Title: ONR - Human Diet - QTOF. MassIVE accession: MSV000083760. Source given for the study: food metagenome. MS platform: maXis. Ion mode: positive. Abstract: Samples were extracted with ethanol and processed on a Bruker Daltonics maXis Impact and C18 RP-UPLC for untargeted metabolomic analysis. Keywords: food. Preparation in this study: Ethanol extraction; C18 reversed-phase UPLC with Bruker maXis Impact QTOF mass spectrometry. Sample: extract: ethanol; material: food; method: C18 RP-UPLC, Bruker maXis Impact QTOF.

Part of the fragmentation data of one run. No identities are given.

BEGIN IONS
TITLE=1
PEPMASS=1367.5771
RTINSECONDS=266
539.0921 8
1321.5768 100
1322.5736 61
1323.5814 30
1324.5811 7
1325.5675 4
1327.5908 4
1328.6030 11
1339.5831 14
1340.5914 6
END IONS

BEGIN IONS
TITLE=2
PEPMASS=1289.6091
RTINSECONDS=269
163.0591 11
423.3616 10
644.0074 5
805.4686 6
1289.6080 100
END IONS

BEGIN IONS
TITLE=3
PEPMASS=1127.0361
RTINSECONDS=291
163.0582 6
347.0935 6
421.3416 6
439.3571 7
523.1267 100
524.1327 22
615.3887 6
1123.5276 15
1124.5229 24
END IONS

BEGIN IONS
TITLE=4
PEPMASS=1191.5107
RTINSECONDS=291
423.0833 6
539.0895 15
1145.5042 100
1146.5057 56
1147.5171 16
1148.5220 6
1151.5259 8
1152.5262 5
1163.5271 13
1164.5166 9
END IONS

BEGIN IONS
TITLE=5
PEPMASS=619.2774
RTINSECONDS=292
331.9550 9
351.9599 9
393.9713 22
413.9761 12
415.9723 14
455.9874 17
475.9936 21
477.9896 39
540.0067 100
558.0165 34
END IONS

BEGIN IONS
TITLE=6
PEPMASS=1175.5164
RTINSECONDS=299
539.0963 17
1129.5131 100
1130.5109 51
1131.5131 26
1132.5159 8
1135.5281 16
1136.5294 17
1137.5282 5
1147.5165 18
1148.5288 10
END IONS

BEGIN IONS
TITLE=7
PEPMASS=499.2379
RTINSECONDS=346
191.0395 33
219.0190 27
261.0284 32
279.0538 100
363.0587 35
381.0699 43
423.0811 97
441.0911 43
497.0812 74
499.2391 24
END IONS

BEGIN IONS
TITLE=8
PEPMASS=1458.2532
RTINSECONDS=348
163.0587 32
423.3629 100
424.3666 32
441.3729 83
442.3780 32
599.3905 22
617.4097 18
635.4141 15
997.4733 27
998.4645 14
END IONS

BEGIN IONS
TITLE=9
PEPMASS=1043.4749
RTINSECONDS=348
423.3622 6
539.0932 11
997.4679 100
998.4706 59
999.4689 18
1003.4905 38
1004.4968 28
1005.4893 8
1015.4756 18
1016.4836 12
END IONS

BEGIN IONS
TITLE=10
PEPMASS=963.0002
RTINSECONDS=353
141.0179 26
163.0594 27
405.3494 16
423.3627 100
424.3661 43
425.3714 14
441.3723 81
442.3778 37
507.1346 62
599.3953 22
END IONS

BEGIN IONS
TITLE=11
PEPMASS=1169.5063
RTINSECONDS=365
539.0901 30
540.0925 9
1123.4996 100
1124.5054 57
1125.5031 22
1126.5226 9
1129.5231 20
1130.5300 19
1141.5081 28
1142.5121 10
END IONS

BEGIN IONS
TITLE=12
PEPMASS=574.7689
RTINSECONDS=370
127.0379 20
135.1180 11
261.0254 11
279.0398 31
407.0850 11
425.0954 18
481.0873 100
482.0899 17
541.1088 11
563.2515 14
END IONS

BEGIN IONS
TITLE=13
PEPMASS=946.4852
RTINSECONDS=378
269.0609 3
299.0742 2
343.0694 5
361.0739 33
362.0787 5
379.0890 2
423.3644 3
441.3729 3
835.4061 2
946.4866 100
END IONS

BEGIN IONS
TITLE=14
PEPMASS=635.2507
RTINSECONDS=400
188.0904 7
337.2772 17
455.1847 38
456.1854 8
473.1969 100
474.1992 37
475.2044 6
538.2908 5
556.3000 7
635.2503 15
END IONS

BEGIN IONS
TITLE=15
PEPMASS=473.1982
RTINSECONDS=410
95.0865 7
107.0858 9
109.1030 12
123.1157 7
173.0214 8
306.2784 23
337.2053 7
337.2743 100
455.1925 8
473.2031 8
END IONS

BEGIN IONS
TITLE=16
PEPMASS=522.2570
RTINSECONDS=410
86.0967 4
104.1072 21
105.1102 1
124.9996 4
184.0735 100
185.0765 6
258.1096 2
337.2739 2
502.3308 5
520.3400 22
END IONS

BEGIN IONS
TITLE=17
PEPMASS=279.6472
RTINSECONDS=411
104.1069 44
112.9909 41
125.0001 18
136.9303 25
154.9413 18
162.9466 38
180.9574 18
184.0732 100
198.9685 17
210.9673 17
END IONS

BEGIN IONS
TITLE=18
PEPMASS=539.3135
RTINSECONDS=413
104.1082 18
146.9825 28
337.2734 8
338.2780 5
449.1932 5
483.2490 100
484.2511 17
537.3015 13
END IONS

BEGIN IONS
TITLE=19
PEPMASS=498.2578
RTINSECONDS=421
104.1078 14
124.9998 5
167.9791 7
184.0729 100
258.1107 3
313.2740 6
437.2037 20
478.3333 9
496.3412 18
498.2578 8
END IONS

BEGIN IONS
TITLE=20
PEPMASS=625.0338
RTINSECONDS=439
393.9711 2
413.9779 2
415.9727 2
455.9878 2
475.9937 2
477.9898 4
540.0069 11
558.0158 3
622.0286 100
623.0316 17
END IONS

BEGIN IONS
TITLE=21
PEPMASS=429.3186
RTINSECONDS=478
311.2960 13
312.2950 4
429.3185 100
END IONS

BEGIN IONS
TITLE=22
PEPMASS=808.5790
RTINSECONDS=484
86.0969 4
146.9809 13
184.0730 100
185.0791 5
207.9973 4
603.5312 3
625.5137 9
626.5936 5
749.4943 3
808.5781 11
END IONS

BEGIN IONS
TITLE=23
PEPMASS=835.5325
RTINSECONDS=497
109.1027 6
184.0736 35
207.9958 8
263.2354 6
575.5024 100
576.5031 38
577.5117 12
652.6068 7
776.5930 13
777.5859 6
END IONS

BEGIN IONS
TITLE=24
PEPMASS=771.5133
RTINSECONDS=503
121.1015 5
184.0727 75
195.0031 100
508.4054 9
577.5203 6
603.5370 8
629.4468 6
631.4879 7
768.5027 9
771.5161 15
END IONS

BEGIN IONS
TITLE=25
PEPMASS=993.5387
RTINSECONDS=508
993.5409 100
END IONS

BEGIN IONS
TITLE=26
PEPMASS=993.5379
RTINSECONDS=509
158.9628 4
378.9119 3
993.5424 100
END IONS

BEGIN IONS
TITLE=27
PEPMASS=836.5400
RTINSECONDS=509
184.0735 62
207.9990 12
575.5035 100
576.5049 37
577.5188 22
653.4789 19
654.4795 16
776.6011 20
777.4634 14
836.5377 15
END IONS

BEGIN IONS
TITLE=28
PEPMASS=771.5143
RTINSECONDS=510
184.0731 100
195.0028 79
196.0095 8
198.9742 5
577.5117 9
578.5280 12
587.4219 7
599.4955 7
611.4661 5
771.5177 18
END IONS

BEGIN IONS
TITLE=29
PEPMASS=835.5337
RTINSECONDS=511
184.0736 69
207.9986 11
575.5037 100
576.5056 47
577.5158 23
578.5266 9
651.5348 8
652.6057 15
767.4711 9
776.5884 13
END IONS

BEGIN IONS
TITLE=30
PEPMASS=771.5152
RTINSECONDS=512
176.9909 4
184.0741 100
185.0789 6
195.0023 80
196.0064 5
265.2489 5
577.5240 10
633.4807 4
768.4731 6
771.5071 18
END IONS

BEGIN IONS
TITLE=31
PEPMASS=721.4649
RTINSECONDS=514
184.0728 30
275.2005 52
313.2753 27
507.4063 100
508.4073 44
547.4420 24
551.5021 33
587.4649 76
588.4680 32
605.4761 37
END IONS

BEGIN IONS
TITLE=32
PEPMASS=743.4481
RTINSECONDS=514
184.0734 42
195.0033 40
577.5238 10
603.4666 11
603.5399 14
627.4592 13
645.4715 100
646.4774 50
647.4835 14
743.4446 69
END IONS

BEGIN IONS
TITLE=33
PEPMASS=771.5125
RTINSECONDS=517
184.0731 100
195.0027 70
577.5147 12
578.5191 9
594.4514 5
599.4933 5
603.5350 10
627.4716 5
711.5356 5
771.5137 15
END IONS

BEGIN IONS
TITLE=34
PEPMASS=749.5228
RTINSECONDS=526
184.0743 100
195.0047 28
239.2358 8
265.2528 9
313.2751 7
575.4979 11
577.5194 61
578.5236 27
605.5392 6
607.5020 6
END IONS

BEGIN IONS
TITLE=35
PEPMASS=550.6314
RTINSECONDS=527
95.0850 2
97.0984 2
239.2475 2
298.3447 2
550.6273 100
END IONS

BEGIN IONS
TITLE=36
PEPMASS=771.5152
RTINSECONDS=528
184.0734 100
185.0746 9
195.0035 72
239.2340 4
577.5237 8
578.5240 5
599.4973 4
768.4829 6
769.4836 5
771.5200 11
END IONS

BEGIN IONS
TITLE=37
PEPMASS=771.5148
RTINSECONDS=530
164.0067 5
184.0740 100
185.0777 8
195.0031 72
577.5193 10
599.4932 6
603.5377 4
617.4543 5
768.4824 5
771.5212 12
END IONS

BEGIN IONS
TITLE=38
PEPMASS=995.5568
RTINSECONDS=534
994.5385 1
995.5565 100
END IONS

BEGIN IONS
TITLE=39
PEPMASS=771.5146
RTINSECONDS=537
95.0866 5
184.0737 100
185.0785 6
195.0037 96
196.0076 5
577.5208 9
578.5159 5
603.5355 11
769.4831 6
771.5110 28
END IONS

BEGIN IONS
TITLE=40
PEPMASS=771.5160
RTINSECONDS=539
109.1010 5
184.0740 100
195.0030 70
196.0063 7
577.5195 6
578.5231 6
599.4977 7
768.4873 7
769.4940 6
771.5159 16
END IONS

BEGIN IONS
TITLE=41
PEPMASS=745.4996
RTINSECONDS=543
121.1013 10
184.0729 100
195.0027 91
552.5128 11
575.5073 21
577.5185 49
578.5234 12
603.5319 34
604.5319 13
745.4987 13
END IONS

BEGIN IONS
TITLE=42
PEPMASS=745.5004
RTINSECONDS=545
184.0734 100
195.0039 75
308.2967 9
551.5029 12
552.5052 9
575.5024 13
577.5167 39
578.5202 11
603.5305 21
745.4974 19
END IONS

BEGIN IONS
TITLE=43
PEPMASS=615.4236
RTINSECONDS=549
515.3795 3
540.0020 4
558.0098 5
595.4682 3
613.4265 4
615.4240 100
END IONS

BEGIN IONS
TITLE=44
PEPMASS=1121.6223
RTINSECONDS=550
335.2563 1
797.5251 1
843.3983 4
844.4000 2
1121.6229 100
END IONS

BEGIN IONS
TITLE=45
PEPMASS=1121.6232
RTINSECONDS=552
843.4016 2
844.3974 2
1121.6243 100
END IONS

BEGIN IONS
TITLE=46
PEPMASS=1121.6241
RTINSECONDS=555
843.4020 3
844.4009 1
845.4024 1
1121.6234 100
END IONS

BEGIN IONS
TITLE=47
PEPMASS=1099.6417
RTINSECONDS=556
163.0598 45
259.2079 14
261.2222 23
333.2427 15
335.2580 100
336.2610 25
337.2747 12
595.4713 18
613.4818 40
614.4875 17
END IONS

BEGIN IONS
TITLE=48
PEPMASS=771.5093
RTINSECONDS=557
184.0735 100
185.0765 3
195.0029 36
577.5203 4
578.5209 3
655.4877 3
673.5005 15
674.5040 10
754.5336 6
755.5402 3
END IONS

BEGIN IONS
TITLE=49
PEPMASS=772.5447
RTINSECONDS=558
184.0733 100
185.0767 6
195.0029 31
577.5167 4
655.4907 3
673.5037 18
674.5020 7
753.4700 2
754.5376 6
755.5436 3
END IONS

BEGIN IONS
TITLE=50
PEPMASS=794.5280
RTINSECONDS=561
184.0735 100
185.0776 6
195.0027 5
198.9736 5
605.5520 3
611.4657 9
735.4561 6
736.4600 5
780.5563 10
794.5262 8
END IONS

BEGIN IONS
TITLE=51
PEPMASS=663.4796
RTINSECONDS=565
123.0407 3
136.0613 2
311.2944 12
313.2831 2
351.2148 3
607.3963 2
661.4590 3
663.4800 100
END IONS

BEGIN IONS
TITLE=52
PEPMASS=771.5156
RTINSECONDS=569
184.0735 100
185.0760 4
195.0028 71
577.5210 8
578.5241 5
599.4971 6
600.5094 3
673.5025 5
768.4866 5
771.5099 22
END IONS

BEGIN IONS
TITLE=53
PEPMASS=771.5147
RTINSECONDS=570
184.0733 100
185.0776 7
195.0033 82
196.0056 3
577.5176 12
578.5209 5
599.5005 7
768.4813 5
769.4918 3
771.5135 16
END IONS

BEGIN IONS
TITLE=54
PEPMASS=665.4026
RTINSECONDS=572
90.9772 5
283.2626 5
311.2930 32
312.2970 10
597.4131 100
598.4166 43
619.4030 16
620.3936 9
663.3308 6
663.4774 5
END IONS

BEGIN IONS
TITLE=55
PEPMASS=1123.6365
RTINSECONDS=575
843.3956 1
845.4164 1
1123.6416 100
END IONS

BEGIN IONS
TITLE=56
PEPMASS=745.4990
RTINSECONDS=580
184.0733 52
195.0024 100
239.2381 9
551.5023 20
575.4992 9
577.5177 44
578.5253 11
601.5205 17
603.5311 14
745.4950 21
END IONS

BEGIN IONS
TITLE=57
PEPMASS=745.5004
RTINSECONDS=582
184.0733 66
195.0018 100
551.5042 16
552.5038 12
575.5035 10
577.5189 38
601.5217 17
602.5196 10
603.5354 14
745.4998 22
END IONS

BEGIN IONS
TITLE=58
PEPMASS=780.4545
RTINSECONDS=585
125.0005 2
146.9821 2
167.9792 2
184.0734 100
185.0767 5
185.9896 2
323.1971 3
437.2083 3
502.2274 2
780.4550 23
END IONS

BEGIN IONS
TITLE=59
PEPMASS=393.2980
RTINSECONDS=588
149.0224 9
184.0726 7
184.8859 6
209.0813 6
264.2734 5
281.1768 12
393.2965 100
END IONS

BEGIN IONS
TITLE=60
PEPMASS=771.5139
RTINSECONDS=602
104.1068 2
124.9993 2
184.0736 100
185.0771 2
195.0026 44
414.2202 2
577.5189 6
578.5212 2
599.4968 4
771.5124 10
END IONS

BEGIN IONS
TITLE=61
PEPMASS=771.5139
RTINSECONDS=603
86.0960 3
184.0736 100
185.0754 4
195.0030 91
577.5187 10
578.5180 3
599.5021 6
600.5099 3
603.5321 3
771.5115 18
END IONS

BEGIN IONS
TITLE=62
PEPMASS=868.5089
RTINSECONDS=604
146.9831 26
184.0766 12
595.4728 8
597.4917 8
617.4616 49
618.4595 17
741.4432 37
742.4480 18
800.5212 100
801.5255 45
END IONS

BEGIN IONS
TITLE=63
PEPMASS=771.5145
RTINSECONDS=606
184.0733 65
185.0766 2
195.0032 100
196.0052 5
577.5186 11
578.5214 4
599.5031 6
603.5406 2
769.4921 3
771.5122 20
END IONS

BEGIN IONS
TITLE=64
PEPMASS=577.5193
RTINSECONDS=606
95.0853 9
121.1043 8
135.1162 7
265.2523 18
574.4054 7
574.5019 100
575.3079 6
575.3983 8
575.5093 66
577.5207 50
END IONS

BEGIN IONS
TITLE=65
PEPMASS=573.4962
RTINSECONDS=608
123.0417 1
137.0570 2
181.0809 2
197.0786 3
209.0797 1
267.1204 2
295.1511 1
515.4326 2
571.4683 5
573.4958 100
END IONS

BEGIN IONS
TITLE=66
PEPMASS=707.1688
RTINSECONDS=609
181.0817 7
184.0743 8
197.0781 5
355.0668 5
357.0664 8
571.4736 24
705.4268 6
705.4785 8
705.5295 31
707.1678 100
END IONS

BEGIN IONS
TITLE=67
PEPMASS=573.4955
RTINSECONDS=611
123.0422 3
137.0568 2
165.1641 1
177.0920 1
179.0684 2
181.0861 2
427.0222 2
571.3195 2
571.4734 3
573.4960 100
END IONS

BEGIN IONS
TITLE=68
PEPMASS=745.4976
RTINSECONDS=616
184.0729 77
195.0027 100
239.2340 6
551.5035 13
552.5082 8
577.5189 51
578.5182 13
601.5146 7
742.4423 7
745.4901 22
END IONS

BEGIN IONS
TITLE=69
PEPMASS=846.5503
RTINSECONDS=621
158.0819 5
176.0906 9
220.0366 10
239.2369 4
261.2212 2
573.4885 100
574.4929 40
575.4918 12
792.5211 2
846.5580 3
END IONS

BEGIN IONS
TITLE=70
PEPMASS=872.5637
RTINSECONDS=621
158.0825 6
220.0369 8
260.0288 4
263.2342 5
296.0498 6
573.4889 18
574.4910 6
599.5021 100
600.5056 35
601.5100 9
END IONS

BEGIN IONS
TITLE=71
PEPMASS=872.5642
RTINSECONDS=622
158.0820 6
220.0358 7
283.0187 12
296.0514 8
573.4882 21
574.4913 8
599.5018 100
600.5062 42
601.5106 10
818.5340 6
END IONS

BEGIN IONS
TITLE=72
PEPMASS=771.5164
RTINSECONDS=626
184.0743 34
195.0032 100
196.0060 4
198.9743 3
577.5228 14
578.5270 5
599.5059 4
600.5049 5
768.4889 3
771.5133 22
END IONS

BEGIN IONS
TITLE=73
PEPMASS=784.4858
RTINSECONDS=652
167.9782 11
184.0729 92
325.2113 7
337.2748 5
439.2238 12
504.2435 13
573.4875 4
781.1974 5
782.1689 5
784.4883 100
END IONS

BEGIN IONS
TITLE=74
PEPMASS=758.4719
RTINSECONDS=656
120.9662 38
164.0084 100
184.0739 79
439.2210 16
599.5044 52
621.4831 75
622.4871 25
719.4615 57
720.4626 12
758.4697 88
END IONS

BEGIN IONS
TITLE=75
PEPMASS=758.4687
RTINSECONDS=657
120.9663 26
164.0085 96
167.9805 12
184.0733 66
599.5051 54
600.5042 15
621.4847 80
622.4859 30
719.4619 43
758.4711 100
END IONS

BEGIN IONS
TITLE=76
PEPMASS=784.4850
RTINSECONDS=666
167.9803 12
184.0736 44
185.9903 7
325.2103 5
439.2175 9
440.2260 6
504.2546 5
781.1903 5
781.4267 5
784.4857 100
END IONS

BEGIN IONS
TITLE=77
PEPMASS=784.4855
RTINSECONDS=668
167.9788 9
184.0740 36
185.9922 5
237.1109 4
339.2953 5
437.2015 4
439.2205 4
504.2491 7
782.1826 5
784.4850 100
END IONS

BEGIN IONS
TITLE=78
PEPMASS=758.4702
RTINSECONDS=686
120.9668 32
164.0085 84
184.0749 26
599.5042 40
600.5107 13
621.4833 80
622.4926 16
719.4681 36
756.5270 15
758.4695 100
END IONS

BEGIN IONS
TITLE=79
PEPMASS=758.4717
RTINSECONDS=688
120.9665 28
164.0084 72
184.0736 23
437.2073 13
599.5040 37
621.4857 62
622.4894 16
719.4609 33
756.5228 15
758.4713 100
END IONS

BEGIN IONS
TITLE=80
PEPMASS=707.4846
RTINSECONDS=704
137.0568 2
181.0817 5
209.0791 4
237.1141 4
311.1453 3
371.1713 3
639.4964 100
640.4993 49
641.4990 12
707.4886 7
END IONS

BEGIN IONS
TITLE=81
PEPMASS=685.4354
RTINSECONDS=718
683.4316 1
685.4346 100
END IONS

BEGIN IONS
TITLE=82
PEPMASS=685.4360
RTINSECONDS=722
685.4359 100
END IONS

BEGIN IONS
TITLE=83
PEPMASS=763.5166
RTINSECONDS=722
101.0704 100
120.9675 28
164.0093 77
599.4966 32
600.5039 11
621.4863 53
622.4832 22
623.4962 10
719.4597 27
763.5107 22
END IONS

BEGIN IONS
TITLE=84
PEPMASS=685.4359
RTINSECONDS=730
90.9752 7
123.0411 4
181.0853 4
253.1065 3
311.1464 4
615.4955 76
616.5003 31
617.5057 5
683.4285 5
685.4352 100
END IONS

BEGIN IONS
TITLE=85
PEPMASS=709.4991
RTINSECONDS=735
90.9759 4
237.1097 5
251.1305 3
573.4911 8
641.5101 100
642.5163 32
643.5146 12
707.1674 6
707.4345 3
707.4876 3
END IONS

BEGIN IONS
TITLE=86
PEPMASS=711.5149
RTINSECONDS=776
90.9771 8
255.1175 5
295.1486 3
353.1968 4
573.4852 16
574.4926 4
643.5276 100
644.5322 58
645.5364 9
709.1703 5
END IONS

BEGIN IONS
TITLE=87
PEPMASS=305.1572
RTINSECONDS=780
167.9920 4
303.1401 12
305.1587 100
END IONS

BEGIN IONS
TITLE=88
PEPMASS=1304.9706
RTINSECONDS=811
622.0270 9
683.9489 21
685.9537 14
701.9622 100
702.9639 19
703.9620 44
704.9634 7
711.9571 21
713.9556 16
1304.9724 15
END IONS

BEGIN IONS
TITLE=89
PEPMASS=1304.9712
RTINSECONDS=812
683.9446 24
684.9465 6
685.9583 10
701.9608 100
702.9618 12
703.9590 35
704.9645 12
711.9526 13
713.9530 8
1304.9813 15
END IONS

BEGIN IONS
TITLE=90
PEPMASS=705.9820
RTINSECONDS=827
582.0106 6
602.0242 14
644.0096 100
645.0005 9
685.9806 6
705.9814 19
END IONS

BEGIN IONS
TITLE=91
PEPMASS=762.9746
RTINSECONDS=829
140.0677 100
540.0066 11
602.0206 25
622.0334 8
643.9974 8
677.9628 50
695.9770 24
721.9491 32
722.9457 9
739.9612 35
END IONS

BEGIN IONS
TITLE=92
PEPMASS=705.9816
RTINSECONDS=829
602.0255 16
622.0207 8
644.0100 100
645.0165 8
646.0118 4
685.9923 5
705.9785 31
END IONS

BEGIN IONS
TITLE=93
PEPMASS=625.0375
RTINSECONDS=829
393.9704 3
413.9769 2
415.9720 2
455.9873 2
475.9941 3
477.9895 4
540.0059 12
558.0172 4
622.0286 100
623.0314 18
END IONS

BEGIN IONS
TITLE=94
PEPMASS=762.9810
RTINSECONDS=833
140.0685 100
602.0211 22
675.9567 10
677.9691 43
695.9719 29
719.9588 14
721.9494 41
722.9481 10
739.9667 33
740.9664 9
END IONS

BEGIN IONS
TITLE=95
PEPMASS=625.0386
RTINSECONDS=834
393.9704 2
415.9724 2
455.9880 2
475.9932 2
477.9893 4
540.0064 12
541.0084 2
558.0171 4
622.0284 100
623.0316 17
END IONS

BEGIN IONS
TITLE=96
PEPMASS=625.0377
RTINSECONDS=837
393.9710 3
413.9774 2
455.9875 2
475.9937 3
477.9893 4
540.0062 12
541.0084 2
558.0167 4
622.0286 100
623.0313 17
END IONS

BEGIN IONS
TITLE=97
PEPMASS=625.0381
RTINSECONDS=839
393.9710 3
413.9778 2
415.9726 2
455.9886 2
475.9933 3
477.9896 4
540.0062 12
558.0179 4
622.0288 100
623.0320 17
END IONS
